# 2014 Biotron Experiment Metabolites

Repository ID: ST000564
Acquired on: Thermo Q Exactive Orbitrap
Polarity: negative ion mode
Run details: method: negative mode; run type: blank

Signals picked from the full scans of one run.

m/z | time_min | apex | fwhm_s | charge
88.9876 | 0.54 | 4.3e6 | 14 | 1
198.9360 | 0.56 | 7.8e5 | 36 | 1
200.9650 | 0.56 | 5.7e5 | 41 | -
164.9569 | 0.56 | 4.7e5 | 38 | -
156.9752 | 0.56 | 4.0e5 | 40 | -
116.9285 | 0.65 | 2.9e6 | 34 | -
117.9286 | 0.66 | 3.0e5 | 34 | -
158.9786 | 0.68 | 1.0e6 | 3 | 1
226.9656 | 0.68 | 2.5e5 | 4 | 1
316.9470 | 0.73 | 2.7e5 | 5 | 1
180.9233 | 0.73 | 2.2e5 | 5 | 1
88.9876 | 0.85 | 3.0e6 | 4 | -
75.0080 | 0.86 | 2.7e5 | 2 | -
207.9312 | 0.88 | 8.0e5 | 16 | 1
100.9333 | 0.88 | 3.6e5 | 10 | -
192.9286 | 0.89 | 4.1e5 | 97 | -
235.9260 | 0.89 | 1.7e6 | 4 | 1
144.9234 | 0.89 | 7.0e5 | 10 | -
173.9260 | 0.89 | 4.7e5 | 142 | 1
91.0031 | 0.90 | 3.0e6 | 12 | -
198.9360 | 0.90 | 1.1e6 | 402 | -
145.9306 | 0.90 | 2.6e5 | 5 | -
87.0082 | 0.91 | 2.7e5 | 35 | -
215.8682 | 0.91 | 2.7e5 | 4 | -
207.8367 | 0.91 | 2.1e5 | 3 | -
205.8397 | 0.91 | 2.2e5 | 3 | -
163.8971 | 0.92 | 2.2e5 | 7 | -
117.9286 | 0.95 | 5.6e5 | 287 | 1
114.9339 | 0.95 | 2.5e5 | 30 | -
116.9285 | 0.96 | 5.2e6 | 291 | -
184.9158 | 0.96 | 4.0e5 | 27 | -
75.0081 | 1.08 | 4.2e5 | 18 | -
87.0082 | 1.12 | 1.9e5 | 9 | -
91.0031 | 1.18 | 3.4e6 | 14 | -
87.0082 | 1.18 | 2.1e5 | 6 | -
88.9876 | 1.26 | 3.1e6 | 7 | -
88.9876 | 1.30 | 3.6e6 | 5 | -
87.0082 | 1.36 | 2.3e5 | 12 | -
87.0082 | 1.48 | 2.6e5 | 3 | -
91.0031 | 1.48 | 3.9e6 | 31 | -
96.9692 | 1.48 | 5.1e5 | 62 | -
87.0082 | 1.56 | 2.2e5 | 5 | -
88.9876 | 1.57 | 5.0e6 | 25 | -
87.0082 | 1.64 | 2.0e5 | 6 | -
91.0031 | 1.79 | 3.4e6 | 6 | -
91.0031 | 1.82 | 3.5e6 | 2 | -
88.9876 | 1.84 | 4.8e6 | 15 | -
87.0082 | 1.88 | 2.1e5 | 21 | -
88.9876 | 2.05 | 4.5e6 | 2 | -
91.0031 | 2.05 | 3.9e6 | 18 | -
87.0082 | 2.10 | 2.1e5 | 21 | -
91.0031 | 2.14 | 3.8e6 | 6 | -
88.9876 | 2.33 | 6.2e6 | 17 | 1
91.0031 | 2.34 | 3.9e6 | 7 | -
88.9876 | 2.37 | 4.5e6 | 2 | -
91.0031 | 2.40 | 3.8e6 | 4 | -
87.0082 | 2.40 | 2.0e5 | 7 | -
96.9692 | 2.48 | 4.8e5 | 36 | -
88.9876 | 2.56 | 5.5e6 | 12 | -
88.9876 | 2.65 | 6.0e6 | 7 | -
96.9692 | 2.67 | 5.1e5 | 18 | -
88.9876 | 2.70 | 6.0e6 | 2 | -
91.0031 | 2.72 | 4.4e6 | 20 | -
87.0082 | 2.81 | 2.2e5 | 27 | -
88.9876 | 2.91 | 5.4e6 | 10 | -
87.0082 | 2.95 | 2.0e5 | 3 | -
88.9876 | 3.14 | 5.0e6 | 11 | -
87.0082 | 3.14 | 2.2e5 | 15 | -
88.9876 | 3.18 | 6.1e6 | 8 | -
96.9692 | 3.23 | 5.2e5 | 32 | -
88.9876 | 3.31 | 5.0e6 | 3 | -
96.9692 | 3.35 | 4.9e5 | 3 | -
87.0082 | 3.42 | 2.0e5 | 16 | -
88.9876 | 3.47 | 5.2e6 | 13 | -
96.9692 | 3.49 | 4.9e5 | 11 | -
96.9692 | 3.59 | 5.1e5 | 3 | -
91.0031 | 3.74 | 4.6e6 | 64 | -
96.9692 | 3.74 | 5.0e5 | 12 | -
88.9876 | 3.75 | 5.1e6 | 6 | -
87.0082 | 3.77 | 2.1e5 | 19 | -
88.9876 | 3.84 | 5.6e6 | 7 | -
91.0031 | 3.85 | 4.5e6 | 2 | -
91.0031 | 3.90 | 4.5e6 | 3 | -
87.0082 | 3.98 | 2.1e5 | 19 | -
91.0031 | 4.08 | 4.6e6 | 6 | -
91.0031 | 4.29 | 4.9e6 | 15 | -
87.0082 | 4.35 | 2.2e5 | 12 | -
87.0082 | 4.39 | 1.9e5 | 4 | 1
91.0031 | 4.42 | 4.6e6 | 2 | -
96.9692 | 4.48 | 5.3e5 | 59 | -
87.0082 | 4.48 | 2.0e5 | 4 | 1
88.9876 | 4.55 | 5.8e6 | 42 | -
87.0082 | 4.62 | 2.2e5 | 15 | -
91.0031 | 4.62 | 5.1e6 | 3 | -
91.0031 | 4.66 | 5.0e6 | 13 | -
87.0082 | 4.89 | 2.2e5 | 11 | -
91.0031 | 4.95 | 5.2e6 | 5 | -
88.9876 | 4.97 | 6.1e6 | 24 | -
91.0031 | 5.02 | 5.3e6 | 3 | -
91.0031 | 5.06 | 4.7e6 | 2 | -
88.9876 | 5.09 | 7.2e6 | 6 | -
88.9876 | 5.13 | 5.8e6 | 3 | -
91.0031 | 5.13 | 5.1e6 | 4 | -
91.0031 | 5.18 | 5.1e6 | 3 | -
116.9827 | 5.20 | 4.2e5 | 231 | -
91.0031 | 5.22 | 5.2e6 | 4 | -
200.9652 | 5.22 | 6.6e5 | 287 | 1
156.9752 | 5.22 | 4.7e5 | 307 | -
188.9124 | 5.22 | 2.9e5 | 294 | 1
88.9876 | 5.26 | 6.5e6 | 11 | -
91.0031 | 5.26 | 5.3e6 | 1 | -
91.0031 | 5.28 | 5.2e6 | 2 | -
87.0082 | 5.36 | 2.1e5 | 30 | -
91.0031 | 5.38 | 5.4e6 | 3 | -
88.9876 | 5.38 | 5.0e6 | 4 | -
88.9875 | 5.41 | 6.2e6 | 2 | -
91.0031 | 5.41 | 5.5e6 | 1 | -
88.9876 | 5.46 | 5.5e6 | 3 | -
91.0031 | 5.46 | 5.4e6 | 6 | -
96.9692 | 5.46 | 5.7e5 | 42 | -
88.9876 | 5.54 | 6.1e6 | 22 | -
91.0031 | 5.54 | 5.4e6 | 4 | -
91.0031 | 5.60 | 5.5e6 | 3 | 1
91.0031 | 5.65 | 5.5e6 | 2 | 1
96.9692 | 5.66 | 5.5e5 | 10 | -
91.0031 | 5.70 | 5.7e6 | 3 | 1
91.0031 | 5.74 | 5.3e6 | 3 | -
91.0031 | 5.78 | 5.4e6 | 2 | -
91.0031 | 5.84 | 5.9e6 | 3 | -
91.0031 | 5.87 | 5.6e6 | 3 | -
91.0031 | 5.92 | 5.4e6 | 1 | -
91.0031 | 5.98 | 5.6e6 | 4 | -
172.9371 | 6.00 | 4.3e5 | 413 | -
91.0031 | 6.04 | 5.7e6 | 3 | -
91.0031 | 6.10 | 5.6e6 | 4 | -
91.0031 | 6.17 | 5.8e6 | 5 | -
88.9875 | 6.21 | 2.4e6 | 18 | -
91.0031 | 6.32 | 5.9e6 | 6 | 1
91.0031 | 6.39 | 5.8e6 | 5 | -
91.0031 | 6.44 | 6.0e6 | 5 | -
91.0032 | 6.57 | 5.9e6 | 2 | -
87.0082 | 6.62 | 2.5e5 | 75 | -
91.0031 | 6.65 | 6.2e6 | 7 | -
87.0082 | 6.69 | 2.2e5 | 23 | -
91.0031 | 6.74 | 6.2e6 | 4 | -
91.0032 | 6.80 | 6.5e6 | 2 | -
91.0031 | 6.85 | 6.6e6 | 8 | -
96.9692 | 6.85 | 6.2e5 | 113 | -
91.0031 | 6.99 | 6.9e6 | 3 | -
91.0031 | 7.09 | 6.8e6 | 13 | 1
87.0082 | 7.17 | 2.1e5 | 9 | -
87.0082 | 7.26 | 2.1e5 | 12 | -
91.0031 | 7.39 | 7.0e6 | 16 | 1
87.0082 | 7.50 | 2.0e5 | 7 | 1
87.0082 | 7.56 | 2.1e5 | 6 | -
112.9990 | 7.56 | 2.6e5 | 30 | -
87.0082 | 7.72 | 2.0e5 | 17 | 1
91.0031 | 7.86 | 7.3e6 | 20 | 1
87.0082 | 7.97 | 2.1e5 | 6 | 1
91.0031 | 7.98 | 7.2e6 | 5 | -
112.9990 | 7.99 | 2.5e5 | 11 | -
91.0031 | 8.00 | 7.7e6 | 5 | -
96.9692 | 8.00 | 5.9e5 | 38 | -
87.0082 | 8.03 | 2.1e5 | 10 | -
164.9569 | 8.19 | 5.7e5 | 724 | 1
164.9273 | 8.19 | 2.2e5 | 146 | 1
87.0082 | 8.22 | 2.1e5 | 3 | -
91.0031 | 8.23 | 7.6e6 | 27 | -
87.0082 | 8.29 | 2.1e5 | 2 | -
132.8678 | 8.30 | 5.2e5 | 167 | -
154.9740 | 8.35 | 5.6e5 | 599 | -
87.0082 | 8.35 | 2.0e5 | 4 | -
87.0082 | 8.42 | 2.0e5 | 4 | -
112.9989 | 8.43 | 2.6e5 | 50 | -
96.9692 | 8.55 | 5.8e5 | 23 | -
87.0082 | 8.55 | 2.0e5 | 9 | -
91.0031 | 8.59 | 7.5e6 | 3 | -
87.0082 | 8.65 | 2.1e5 | 9 | -
173.0817 | 8.67 | 3.5e5 | 6 | -
91.0031 | 8.85 | 8.3e6 | 18 | 1
87.0082 | 8.86 | 2.0e5 | 30 | -
171.0662 | 8.88 | 2.5e5 | 9 | -
91.0031 | 9.09 | 8.1e6 | 12 | -
112.9989 | 9.09 | 2.5e5 | 64 | -
91.0031 | 9.16 | 8.0e6 | 4 | -
164.9272 | 9.16 | 2.2e5 | 191 | -
91.0031 | 9.31 | 8.0e6 | 8 | -
187.0975 | 9.33 | 1.1e6 | 5 | 1
209.0792 | 9.33 | 2.7e5 | 4 | 1
87.0082 | 9.36 | 2.0e5 | 4 | -
117.9285 | 9.41 | 2.2e5 | 166 | -
91.0031 | 9.45 | 8.7e6 | 5 | -
96.9692 | 9.45 | 6.3e5 | 58 | -
244.9848 | 9.46 | 3.1e5 | 17 | -
87.0082 | 9.48 | 1.9e5 | 8 | -
91.0031 | 9.49 | 8.2e6 | 4 | -
91.0031 | 9.54 | 8.4e6 | 3 | -
96.9692 | 9.55 | 5.8e5 | 24 | -
310.9302 | 9.57 | 4.3e5 | 339 | 1
91.0031 | 9.59 | 8.2e6 | 5 | -
91.0031 | 9.69 | 8.4e6 | 6 | -
91.0031 | 9.77 | 8.4e6 | 4 | -
91.0031 | 9.85 | 8.2e6 | 6 | -
201.1128 | 9.97 | 2.0e5 | 4 | 1
91.0031 | 10.01 | 8.5e6 | 8 | -
96.9692 | 10.04 | 5.6e5 | 19 | -
228.9936 | 10.04 | 3.0e5 | 35 | -
182.9884 | 10.04 | 1.0e6 | 35 | 1
91.0031 | 10.06 | 8.2e6 | 3 | -
91.0031 | 10.10 | 8.2e6 | 2 | -
91.0031 | 10.16 | 8.5e6 | 4 | -
91.0031 | 10.21 | 8.4e6 | 2 | -
294.9820 | 10.23 | 5.7e5 | 8 | 1
230.9859 | 10.24 | 4.4e5 | 8 | 1
112.9988 | 10.25 | 2.5e5 | 24 | 1
87.0082 | 10.25 | 1.9e5 | 7 | -
91.0031 | 10.26 | 8.7e6 | 3 | -
91.0031 | 10.28 | 8.6e6 | 6 | -
378.9175 | 10.36 | 2.3e5 | 314 | -
174.9558 | 10.36 | 4.3e6 | 377 | -
242.9434 | 10.36 | 1.1e6 | 360 | -
196.0249 | 10.39 | 6.3e5 | 9 | 1
96.9692 | 10.49 | 5.7e5 | 31 | -
215.1285 | 10.55 | 2.0e5 | 4 | 1
91.0031 | 10.57 | 8.5e6 | 13 | -
112.9988 | 10.62 | 2.6e5 | 153 | -
329.2331 | 10.64 | 3.3e5 | 7 | 1
181.0870 | 10.64 | 2.9e5 | 5 | 1
242.1759 | 10.69 | 6.1e5 | 4 | 1
91.0031 | 10.74 | 8.8e6 | 10 | -
96.9692 | 10.79 | 5.2e5 | 2 | -
92.0064 | 10.84 | 2.1e5 | 20 | -
96.9692 | 10.85 | 5.6e5 | 19 | -
344.9784 | 10.99 | 5.4e5 | 6 | 1
280.9828 | 10.99 | 1.9e5 | 6 | 1
91.0031 | 11.01 | 8.9e6 | 19 | -
180.9727 | 11.04 | 1.9e6 | 503 | -
92.0064 | 11.12 | 2.1e5 | 3 | -
91.0031 | 11.15 | 8.5e6 | 3 | -
329.2331 | 11.18 | 4.8e5 | 6 | 1
91.0031 | 11.22 | 8.5e6 | 6 | -
179.0712 | 11.23 | 8.0e5 | 6 | 1
247.0581 | 11.23 | 2.8e5 | 5 | 1
213.0150 | 11.30 | 1.3e6 | 8 | 1
96.9692 | 11.33 | 5.1e5 | 12 | -
91.0031 | 11.37 | 8.7e6 | 5 | -
91.0031 | 11.47 | 8.6e6 | 14 | -
96.9692 | 11.47 | 5.2e5 | 14 | -
92.0064 | 11.53 | 2.0e5 | 28 | -
102.9565 | 11.62 | 4.2e5 | 463 | -
96.9692 | 11.62 | 5.0e5 | 13 | -
243.1600 | 11.63 | 2.9e5 | 4 | 1
394.9746 | 11.66 | 3.4e5 | 8 | 1
179.0712 | 11.66 | 2.1e5 | 7 | 1
329.2331 | 11.78 | 4.8e5 | 5 | 1
96.9692 | 11.86 | 5.0e5 | 10 | -
96.9692 | 11.97 | 4.9e5 | 7 | -
92.0064 | 12.02 | 2.0e5 | 18 | -
91.0031 | 12.04 | 8.7e6 | 25 | -
91.0031 | 12.08 | 8.3e6 | 3 | -
248.9602 | 12.20 | 1.5e6 | 559 | -
91.0031 | 12.22 | 9.0e6 | 3 | 1
293.1754 | 12.22 | 1.9e6 | 5 | 1
361.1623 | 12.22 | 3.9e5 | 4 | -
91.0031 | 12.25 | 8.6e6 | 4 | -
309.1708 | 12.28 | 2.7e5 | 5 | 1
444.9717 | 12.31 | 2.4e5 | 10 | 1
96.9692 | 12.35 | 4.6e5 | 23 | -
91.0031 | 12.35 | 8.7e6 | 8 | -
384.9347 | 12.42 | 2.2e5 | 351 | -
407.0412 | 12.47 | 2.0e6 | 7 | 1
96.9692 | 12.49 | 4.5e5 | 31 | -
316.9474 | 12.53 | 5.7e5 | 414 | -
91.0031 | 12.57 | 8.8e6 | 16 | -
92.0064 | 12.63 | 2.0e5 | 22 | -
191.1078 | 12.68 | 3.6e5 | 5 | 1
239.1290 | 12.72 | 3.2e5 | 5 | 1
91.0031 | 12.74 | 8.6e6 | 3 | 1
311.1862 | 12.78 | 2.0e5 | 5 | 1
91.0031 | 12.79 | 8.4e6 | 3 | -
91.0031 | 12.81 | 8.6e6 | 6 | -
265.1471 | 12.81 | 2.8e6 | 6 | 1
333.1345 | 12.81 | 3.2e5 | 6 | 1
113.9887 | 12.81 | 2.6e5 | 552 | -
293.1753 | 12.87 | 2.6e6 | 5 | 1
361.1631 | 12.87 | 4.7e5 | 5 | 1
269.1309 | 12.88 | 4.7e5 | 37 | 1
315.2537 | 12.89 | 7.6e5 | 5 | 1
91.0032 | 12.89 | 7.8e6 | 2 | -
164.9569 | 12.94 | 3.4e5 | 12 | -
494.9693 | 12.95 | 2.3e5 | 13 | 1
91.0031 | 12.99 | 8.5e6 | 4 | -
281.0620 | 12.99 | 2.0e5 | 6 | 1
91.0031 | 13.03 | 8.7e6 | 6 | -
383.2407 | 13.07 | 2.2e5 | 4 | -
315.2537 | 13.07 | 9.4e5 | 5 | 1
91.0031 | 13.12 | 8.1e6 | 3 | -
96.9692 | 13.12 | 3.8e5 | 10 | -
91.0031 | 13.17 | 8.2e6 | 3 | -
112.9854 | 13.18 | 1.2e7 | 600 | -
91.0031 | 13.21 | 8.1e6 | 4 | 1
309.1733 | 13.23 | 6.2e5 | 5 | -
293.1752 | 13.25 | 2.7e5 | 6 | 1
91.0031 | 13.26 | 8.0e6 | 3 | -
91.0031 | 13.28 | 8.1e6 | 1 | -
224.0926 | 13.28 | 2.0e6 | 5 | 1
96.9692 | 13.28 | 3.4e5 | 4 | -
164.9569 | 13.33 | 3.3e5 | 70 | -
91.0031 | 13.37 | 8.2e6 | 8 | 1
353.1996 | 13.38 | 3.5e5 | 5 | 1
194.0818 | 13.40 | 5.5e6 | 5 | 1
91.0031 | 13.44 | 8.0e6 | 3 | -
96.9692 | 13.44 | 3.5e5 | 21 | -
285.2068 | 13.45 | 2.5e5 | 5 | 1
91.0031 | 13.48 | 8.1e6 | 4 | -
91.0031 | 13.56 | 7.8e6 | 8 | -
277.1437 | 13.65 | 4.8e5 | 5 | 1
91.0031 | 13.67 | 7.6e6 | 4 | -
229.0090 | 13.69 | 1.0e6 | 5 | 1
91.0031 | 13.79 | 8.1e6 | 8 | -
313.2386 | 13.81 | 2.8e5 | 6 | 1
91.0031 | 13.85 | 7.9e6 | 2 | -
409.0366 | 13.88 | 2.4e6 | 8 | 1
91.0032 | 13.90 | 7.2e6 | 2 | -
293.1788 | 13.90 | 1.9e6 | 6 | 1
91.0031 | 13.94 | 7.6e6 | 5 | 1
91.0032 | 13.99 | 7.3e6 | 1 | -
91.0031 | 14.00 | 7.6e6 | 1 | -
311.2226 | 14.03 | 2.4e5 | 7 | 1
91.0031 | 14.04 | 7.6e6 | 5 | 1
91.0032 | 14.08 | 7.1e6 | 1 | -
221.1547 | 14.08 | 2.9e6 | 5 | 1
91.0031 | 14.09 | 7.4e6 | 1 | -
91.0032 | 14.10 | 7.3e6 | 1 | -
91.0031 | 14.12 | 7.2e6 | 1 | -
325.1838 | 14.14 | 2.1e5 | 11 | -
91.0031 | 14.15 | 7.5e6 | 4 | -
91.0032 | 14.25 | 7.1e6 | 2 | -
337.2055 | 14.29 | 3.2e5 | 5 | 1
233.1544 | 14.33 | 4.4e5 | 5 | 1
339.1991 | 14.35 | 3.0e5 | 20 | -
91.0031 | 14.35 | 7.1e6 | 2 | -
91.0031 | 14.39 | 7.2e6 | 8 | -
381.2314 | 14.44 | 2.0e5 | 5 | 1
985.6099 | 14.49 | 1.0e6 | 31 | 1
91.0032 | 14.51 | 7.0e6 | 1 | -
91.0031 | 14.64 | 6.8e6 | 3 | -
96.9692 | 14.64 | 2.0e5 | 36 | -
295.2271 | 14.73 | 5.8e5 | 5 | 1
834.5215 | 14.82 | 6.0e5 | 81 | -
833.5164 | 14.86 | 1.2e6 | 83 | -
91.0032 | 14.89 | 6.3e6 | 2 | -
91.0031 | 14.95 | 6.5e6 | 2 | -
311.2018 | 14.97 | 5.3e5 | 5 | 1
782.4949 | 15.11 | 4.7e5 | 54 | -
716.5146 | 15.11 | 3.4e5 | 50 | -
91.0031 | 15.16 | 6.4e6 | 10 | -
783.4977 | 15.17 | 2.2e5 | 55 | 1
714.5085 | 15.18 | 3.0e6 | 55 | 1
91.0032 | 15.19 | 5.8e6 | 1 | -
295.2272 | 15.26 | 2.3e5 | 6 | -
269.2115 | 15.26 | 2.2e5 | 5 | 1
91.0032 | 15.27 | 5.7e6 | 2 | -
250.1445 | 15.35 | 3.7e5 | 5 | 1
295.2271 | 15.53 | 2.6e5 | 6 | -
91.0031 | 15.59 | 5.9e6 | 6 | 1
91.0031 | 15.67 | 5.8e6 | 4 | -
91.0032 | 15.73 | 5.3e6 | 1 | -
857.5204 | 15.84 | 5.3e5 | 22 | 1
841.5162 | 15.85 | 2.2e5 | 15 | 1
91.0031 | 15.88 | 6.3e6 | 11 | -
758.5411 | 15.89 | 3.7e5 | 11 | 1
823.5577 | 15.94 | 3.4e6 | 31 | 1
825.5624 | 15.98 | 4.9e5 | 31 | -
91.0032 | 15.99 | 5.2e6 | 1 | -
891.5479 | 15.99 | 3.5e5 | 31 | -
91.0031 | 16.05 | 5.7e6 | 6 | 1
983.5954 | 16.09 | 1.4e6 | 12 | 1
831.5061 | 16.23 | 3.4e5 | 29 | -
91.0031 | 16.35 | 5.7e6 | 5 | -
533.1821 | 16.37 | 2.0e5 | 8 | -
91.0032 | 16.52 | 5.6e6 | 2 | -
91.0032 | 16.57 | 5.3e6 | 2 | 1
621.4359 | 16.62 | 3.3e5 | 11 | -
91.0032 | 16.65 | 6.0e6 | 2 | -
898.5775 | 16.67 | 3.4e5 | 53 | -
89.0239 | 16.68 | 1.9e5 | 42 | -
157.0116 | 16.71 | 2.4e5 | 61 | -
831.5966 | 16.74 | 1.2e6 | 57 | 1
830.5911 | 16.77 | 2.3e6 | 172 | -
91.0032 | 16.78 | 6.6e6 | 1 | -
802.5600 | 16.78 | 3.1e5 | 49 | -
134.8651 | 16.79 | 4.3e5 | 61 | -
129.9757 | 16.79 | 2.5e5 | 52 | -
89.0240 | 16.85 | 2.0e5 | 19 | -
739.5116 | 16.86 | 5.3e5 | 14 | -
738.5065 | 16.89 | 1.2e6 | 14 | -
132.8678 | 16.90 | 6.0e5 | 72 | -
814.6033 | 16.92 | 7.5e5 | 12 | -
815.6075 | 16.94 | 4.1e5 | 12 | -
